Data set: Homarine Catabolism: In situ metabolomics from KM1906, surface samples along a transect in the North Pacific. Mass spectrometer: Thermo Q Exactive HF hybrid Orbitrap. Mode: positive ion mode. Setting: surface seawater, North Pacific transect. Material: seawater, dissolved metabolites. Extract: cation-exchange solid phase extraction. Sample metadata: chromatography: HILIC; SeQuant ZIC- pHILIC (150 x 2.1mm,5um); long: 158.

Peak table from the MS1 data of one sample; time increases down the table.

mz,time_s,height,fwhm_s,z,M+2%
230.078,651,1.8e4,21,-,-
126.066,651,1.7e4,34,-,-
456.884,651,1.7e4,15,-,-
354.099,652,2.9e4,24,-,-
180.077,652,1.8e4,12,-,-
189.087,653,2.7e4,22,-,-
197.056,653,2.0e4,12,-,-
84.045,653,1.8e4,18,-,-
243.109,655,3.2e4,16,-,-
402.885,655,2.8e4,27,-,-
101.060,655,2.1e4,83,-,-
234.134,655,1.9e4,99,-,-
91.051,655,1.8e4,5,-,-
193.095,656,1.9e4,24,-,-
158.081,656,1.6e4,40,-,-
151.112,656,1.6e4,24,-,-
245.113,657,4.6e4,16,-,-
294.952,658,8.0e4,161,-,-
177.030,658,6.3e4,18,-,-
278.012,658,3.4e4,18,-,-
197.097,658,3.1e4,18,-,-
195.029,658,2.8e4,18,-,-
224.092,658,2.1e4,15,-,-
164.982,658,2.0e4,120,-,-
102.055,658,1.6e4,29,-,-
179.056,659,5.0e4,15,-,-
134.019,659,1.9e4,13,-,-
211.006,659,1.7e4,16,-,-
257.153,659,1.6e4,7,-,-
193.053,660,4.8e4,14,-,-
140.107,660,1.5e4,16,-,-
212.040,661,6.2e4,18,-,-
213.074,661,5.2e4,16,-,-
60.058,661,4.0e4,76,-,-
63.064,661,3.1e4,217,-,-
128.144,661,1.6e4,25,-,-
342.950,661,1.6e4,10,-,-
156.077,662,9.7e4,22,-,-
110.072,662,4.8e4,86,-,-
343.055,662,4.0e4,16,-,-
134.101,662,3.6e4,15,-,-
276.978,662,3.4e4,20,-,-
243.002,662,2.7e4,17,-,-
238.123,662,1.7e4,11,-,-
366.109,662,1.6e4,12,-,-
332.985,663,4.0e4,14,-,-
282.995,663,2.3e4,17,-,-
112.072,663,2.2e4,20,-,-
171.051,664,3.0e4,15,-,-
189.985,664,1.9e4,16,-,-
552.872,664,1.7e4,43,-,-
191.128,664,1.6e4,20,-,-
114.067,665,2.4e4,23,-,-
196.062,665,2.3e4,19,-,-
134.081,665,1.9e4,54,-,-
325.033,665,1.7e4,10,-,-
94.078,666,7.0e4,18,-,-
132.066,666,4.0e4,16,-,-
254.101,666,2.6e4,18,-,-
288.060,666,2.5e4,11,-,-
273.959,666,2.3e4,14,-,-
129.041,666,2.2e4,19,-,-
196.976,666,1.7e4,34,-,-
365.106,667,9.1e4,118,-,-
129.066,667,4.3e4,18,-,-
250.047,667,2.8e4,12,-,-
216.097,667,3.7e4,17,-,-
215.038,667,3.3e4,15,-,-
222.113,667,2.6e4,13,-,-
218.045,667,2.5e4,20,-,-
225.087,667,2.2e4,15,-,-
147.074,667,2.0e4,26,-,-
258.110,667,1.8e4,18,-,-
174.994,667,1.8e4,21,-,-
213.160,667,1.6e4,16,-,-
186.186,667,1.6e4,46,-,-
171.074,668,2.9e4,16,-,-
162.076,668,1.7e4,12,-,-
151.062,669,9.7e4,13,-,-
216.095,669,3.6e4,73,-,-
279.975,669,3.2e4,18,-,-
249.013,669,3.2e4,16,-,-
411.057,669,2.1e4,28,-,-
209.021,669,1.7e4,14,-,-
154.025,669,1.6e4,9,-,-
214.004,670,8.1e4,16,-,-
234.070,670,2.1e4,15,-,-
176.007,670,1.7e4,16,-,-
188.948,671,2.2e4,143,-,-
159.077,671,1.8e4,20,-,-
369.958,672,1.7e4,15,-,-
288.290,672,1.7e4,71,-,-
313.951,673,2.3e4,14,-,-
212.986,673,1.8e4,24,-,-
250.892,674,1.6e4,13,-,-
108.081,675,1.8e4,27,-,-
232.980,676,2.3e4,16,-,-
479.864,676,2.0e4,24,-,-
303.119,676,1.9e4,16,-,-
174.113,676,1.6e4,8,-,-
209.048,677,3.4e4,17,-,-
194.045,677,1.6e4,16,-,-
147.077,678,7.8e4,6,-,-
275.928,678,5.2e4,82,-,-
215.962,679,1.5e4,16,-,-
210.998,681,7.0e4,15,-,-
136.950,681,4.4e4,61,-,-
338.870,681,3.1e4,31,-,-
197.009,681,2.1e4,83,-,-
360.181,681,1.6e4,39,-,-
230.917,682,3.4e4,42,-,-
420.332,682,1.7e4,26,-,-
141.984,682,1.6e4,10,-,-
378.863,683,4.1e4,28,-,-
316.955,683,3.0e4,72,-,-
302.882,683,1.8e4,18,-,-
374.854,683,2.6e4,18,-,-
380.859,683,2.5e4,45,-,-
198.950,683,2.4e4,35,-,-
296.918,684,2.1e4,106,-,-
353.906,685,3.3e4,36,-,-
438.830,685,2.6e4,23,-,-
282.119,685,2.4e4,14,-,-
189.087,686,2.3e4,16,-,-
258.917,686,2.0e4,72,-,-
360.852,686,1.6e4,24,-,-
396.395,687,1.8e4,28,-,-
145.097,687,1.5e4,21,-,-
169.059,688,3.3e4,16,-,-
299.943,688,2.7e4,86,-,-
360.150,688,2.0e4,77,-,-
114.067,688,1.8e4,88,-,-
340.867,688,1.6e4,8,-,-
457.880,688,1.6e4,26,-,-
122.072,688,1.6e4,49,-,-
165.068,689,2.8e4,55,-,-
358.877,689,2.1e4,24,-,-
212.212,689,1.8e4,25,-,-
84.045,690,3.5e4,20,-,-
304.248,690,1.7e4,9,-,-
294.877,690,1.6e4,17,-,-
136.062,691,1.9e4,13,-,-
128.107,691,1.6e4,28,-,-
204.087,692,2.6e4,16,-,-
314.887,692,2.4e4,76,-,-
259.951,692,2.2e4,24,-,-
139.027,693,6.2e4,59,-,-
278.995,694,3.0e4,116,-,-
97.051,694,2.0e4,10,-,-
202.180,694,1.7e4,9,-,-
152.128,694,1.7e4,72,-,-
112.096,694,1.7e4,27,-,-
458.995,694,1.6e4,12,-,-
134.064,694,1.6e4,22,-,-
206.103,695,7.3e4,20,-,-
103.051,695,6.6e4,17,-,-
570.986,695,2.0e4,12,-,-
161.129,695,1.9e4,120,-,-
227.548,695,1.7e4,15,-,-
256.166,695,1.6e4,26,-,-
355.061,696,6.0e4,14,-,-
155.043,696,3.7e4,16,-,-
391.012,696,2.4e4,16,-,-
634.967,696,2.1e4,20,-,-
648.964,696,1.9e4,13,-,-
314.147,696,1.8e4,49,-,-
86.036,696,1.8e4,35,-,-
333.056,696,1.7e4,39,-,-
420.005,696,1.6e4,10,-,-
106.087,697,8.8e4,208,-,-
141.114,697,5.4e4,210,-,-
452.978,697,4.1e4,15,-,-
161.009,697,2.7e4,60,-,-
556.990,697,2.6e4,15,-,-
195.122,697,1.9e4,69,-,-
705.105,698,4.7e4,9,-,-
133.061,698,3.1e4,25,-,-
117.066,699,5.4e4,19,-,-
509.011,699,3.3e4,20,-,-
749.068,699,2.7e4,11,-,-
564.985,699,2.4e4,15,-,-
192.087,699,2.1e4,38,-,-
128.082,699,1.7e4,90,-,-
148.112,699,1.6e4,16,-,-
419.002,699,1.0e5,16,-,-
432.029,699,9.4e4,14,1,-
430.996,699,7.5e4,15,-,-
415.018,699,4.0e4,14,-,-
374.041,699,3.6e4,13,-,-
727.087,699,3.4e4,10,-,-
496.980,699,2.9e4,14,-,-
75.094,699,2.0e4,214,-,-
72.045,699,2.0e4,41,-,-
765.072,699,2.0e4,10,-,-
86.097,699,1.7e4,37,-,-
416.052,700,4.7e4,15,1,-
530.993,700,3.3e4,15,1,-
412.994,700,2.0e4,18,-,-
60.058,701,4.1e4,14,-,-
268.250,701,3.0e4,148,-,-
